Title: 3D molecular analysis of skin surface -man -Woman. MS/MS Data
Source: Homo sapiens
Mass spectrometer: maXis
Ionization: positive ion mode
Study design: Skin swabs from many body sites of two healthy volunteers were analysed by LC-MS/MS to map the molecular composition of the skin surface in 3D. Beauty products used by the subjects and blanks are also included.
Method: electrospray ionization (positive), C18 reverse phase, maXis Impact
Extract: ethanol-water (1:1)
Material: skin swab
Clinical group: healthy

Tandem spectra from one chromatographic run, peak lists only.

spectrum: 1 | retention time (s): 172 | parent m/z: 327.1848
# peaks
107.0465:2856
112.0619:2802
158.0666:2362
167.0730:2472
286.2778:3625
289.1858:2966
294.0836:2472
306.2903:2802
313.1273:2417
325.1602:9999

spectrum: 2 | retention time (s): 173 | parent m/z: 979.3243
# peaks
100.9853:1720
129.0871:1960
185.0832:1680
195.0010:2400
376.7851:1760
499.3197:2719
501.1559:9999
502.1598:1800
546.1511:2359
595.2027:1800

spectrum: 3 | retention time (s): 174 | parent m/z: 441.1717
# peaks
199.0378:6448
223.0973:6930
242.1169:8706
265.1032:7577
303.1011:7254
380.2625:6930
409.1549:8706
430.1345:8383
430.1799:7254
439.1636:9999

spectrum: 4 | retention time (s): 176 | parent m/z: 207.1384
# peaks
105.9368:6996
107.0830:6598
111.0361:7400
125.9854:9197
130.0432:9800
132.0825:8401
141.0925:7997
166.1319:7200
191.9338:9999
205.0837:8998

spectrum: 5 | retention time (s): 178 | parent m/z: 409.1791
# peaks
121.1009:1584
151.0642:1617
209.0845:2013
244.1058:1881
323.0912:1617
371.6869:1683
377.1943:1584
387.1744:1815
407.2173:1980
409.1822:9999

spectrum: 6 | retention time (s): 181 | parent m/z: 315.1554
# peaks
105.0335:2776
149.0570:5864
151.0392:2722
205.1203:2776
211.0737:5234
213.0923:2776
232.0802:3298
278.7451:2827
279.1363:9999
287.0773:4660

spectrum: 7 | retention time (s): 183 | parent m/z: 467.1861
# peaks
104.1212:1698
135.1165:1792
181.0516:1949
201.0192:1761
247.1908:1636
281.1494:1510
283.1539:2546
296.0969:1604
303.0797:1792
467.1853:9999

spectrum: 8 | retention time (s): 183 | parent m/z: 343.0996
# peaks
89.9649:3872
105.0331:9506
163.0720:6337
181.0506:9999
199.0638:4226
202.1297:3662
256.0812:3662
341.1552:5703
341.1952:6054
341.2886:3733

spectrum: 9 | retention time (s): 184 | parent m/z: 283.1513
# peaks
91.0536:1389
148.8510:1555
170.9658:1361
184.0714:1333
239.0785:1417
251.0777:1417
265.1434:2639
266.1405:1333
281.1343:3249
283.1501:9999

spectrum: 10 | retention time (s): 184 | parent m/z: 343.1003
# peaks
110.0398:2531
163.0753:9999
164.0748:2193
183.0818:2193
204.8694:2193
297.8940:2447
317.1120:2405
326.1064:2658
327.2755:2617
341.1885:2785

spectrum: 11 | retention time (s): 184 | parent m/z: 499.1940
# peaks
121.0635:3130
199.1833:3205
211.1152:3359
271.0922:3969
384.1291:3510
401.1576:3969
430.1375:3510
431.1639:3894
445.2227:3740
499.1941:9999

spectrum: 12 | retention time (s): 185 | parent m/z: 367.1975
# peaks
131.0297:1244
137.0947:1343
142.8922:1294
176.9746:1219
234.1282:3208
245.0424:1268
309.0965:1318
348.0725:1493
349.1428:1294
365.1390:9999

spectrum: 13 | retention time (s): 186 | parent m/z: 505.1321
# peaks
221.1039:2624
235.1347:2624
265.1531:2961
269.1693:2571
279.1310:2514
307.1161:2737
392.0854:2905
395.1180:2680
485.1580:2514
505.1344:9999

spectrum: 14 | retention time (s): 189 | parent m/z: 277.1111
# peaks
103.0558:5053
119.0855:4741
120.0777:5156
165.0899:4741
177.0542:4846
181.0490:5156
231.1133:9999
258.0932:5981
267.0780:5053
268.0861:6186

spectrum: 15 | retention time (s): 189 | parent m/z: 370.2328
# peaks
147.9710:4686
174.0638:5104
193.0573:4686
248.1493:4582
274.1718:5417
292.1512:4478
293.0704:4686
317.2187:4686
351.2289:5000
368.2203:9999

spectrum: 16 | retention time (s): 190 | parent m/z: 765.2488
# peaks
151.0373:1691
181.0500:1728
224.7560:1728
341.1234:2096
417.1726:1838
423.1616:1838
570.9855:2206
688.5317:1838
706.4293:2096
765.2523:9999

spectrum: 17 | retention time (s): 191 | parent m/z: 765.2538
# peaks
97.0264:2376
133.0907:2466
176.0362:2242
316.0784:2197
403.1459:2242
416.1043:2152
539.1913:2512
539.2376:2376
747.6299:2197
765.2562:9999

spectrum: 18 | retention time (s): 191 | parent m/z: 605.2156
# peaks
181.0571:1487
245.1082:1452
249.1098:1588
365.1298:4223
411.1780:1554
483.6821:1452
563.5859:1520
564.0822:1520
603.2055:3547
605.2207:9999

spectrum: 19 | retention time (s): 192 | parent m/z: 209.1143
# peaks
137.0927:2614
149.0928:2563
175.1144:2614
189.0766:2563
189.1286:4204
191.1457:2614
192.0742:2717
195.1120:2614
207.0998:4357
209.1155:9999

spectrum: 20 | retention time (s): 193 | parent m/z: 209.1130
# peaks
105.0701:2705
106.0414:3852
117.0293:3689
135.1146:4589
141.0903:3115
151.1086:3032
193.1214:4343
204.9756:3032
207.1020:2788
209.1158:9999

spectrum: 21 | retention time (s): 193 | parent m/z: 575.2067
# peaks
155.0585:2192
205.0126:2230
231.0088:1731
239.0824:2384
325.0877:1808
365.1552:1961
417.1455:1769
430.0772:1961
505.1188:1885
575.2140:9999

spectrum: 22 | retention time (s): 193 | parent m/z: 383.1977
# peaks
183.1013:4600
202.8667:4499
209.1023:5100
211.0900:4600
234.9917:5298
269.1306:4301
344.1120:4301
364.1974:4600
381.1328:4701
381.1961:9999

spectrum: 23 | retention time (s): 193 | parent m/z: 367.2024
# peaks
127.0758:1520
166.0858:1250
265.9825:1201
266.0961:1520
303.0876:1396
311.1776:1250
324.8616:1299
357.1556:1446
365.1353:9999
367.2075:1691

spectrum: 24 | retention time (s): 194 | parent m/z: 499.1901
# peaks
140.0519:2844
148.1723:2558
151.0410:4502
168.1879:2417
181.0504:5024
343.1009:2558
391.1761:2464
418.1415:2795
488.7077:2512
499.1942:9999

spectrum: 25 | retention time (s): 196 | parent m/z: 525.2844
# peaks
98.9773:2107
137.0599:3596
189.0903:5039
217.1326:2107
219.1011:3305
250.0658:2356
267.1607:3347
290.1140:2602
327.1590:4133
525.2905:9999

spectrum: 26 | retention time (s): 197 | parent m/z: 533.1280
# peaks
113.0142:3947
151.0425:4211
211.1666:4648
220.0548:4123
263.1270:4299
291.1253:4648
337.1179:4648
341.1056:4384
369.8786:4472
533.1353:9999

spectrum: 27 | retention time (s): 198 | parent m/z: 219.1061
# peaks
105.9512:7637
115.0524:5693
177.0969:7079
184.0477:5693
191.0689:7358
191.1020:5414
192.9830:6246
198.9509:6665
208.0788:6386
217.1030:9999

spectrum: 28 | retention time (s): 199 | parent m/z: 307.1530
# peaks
103.0438:4907
131.0552:4536
135.0521:4443
203.0452:5092
213.1102:5556
265.0742:5742
279.0416:5463
294.9002:5556
305.1411:5092
307.1499:9999

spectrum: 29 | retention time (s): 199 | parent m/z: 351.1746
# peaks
184.0450:3117
240.9849:2524
255.0445:2524
294.1931:2920
299.0951:2278
310.0887:5693
311.0883:2475
319.1009:3020
349.2108:2971
351.1768:9999

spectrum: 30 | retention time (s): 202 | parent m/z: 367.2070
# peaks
236.1355:1070
249.1541:992
275.2709:992
278.1114:1031
291.1049:1148
351.2152:1343
351.6587:1128
353.2206:1225
365.1356:9999
367.2094:4008
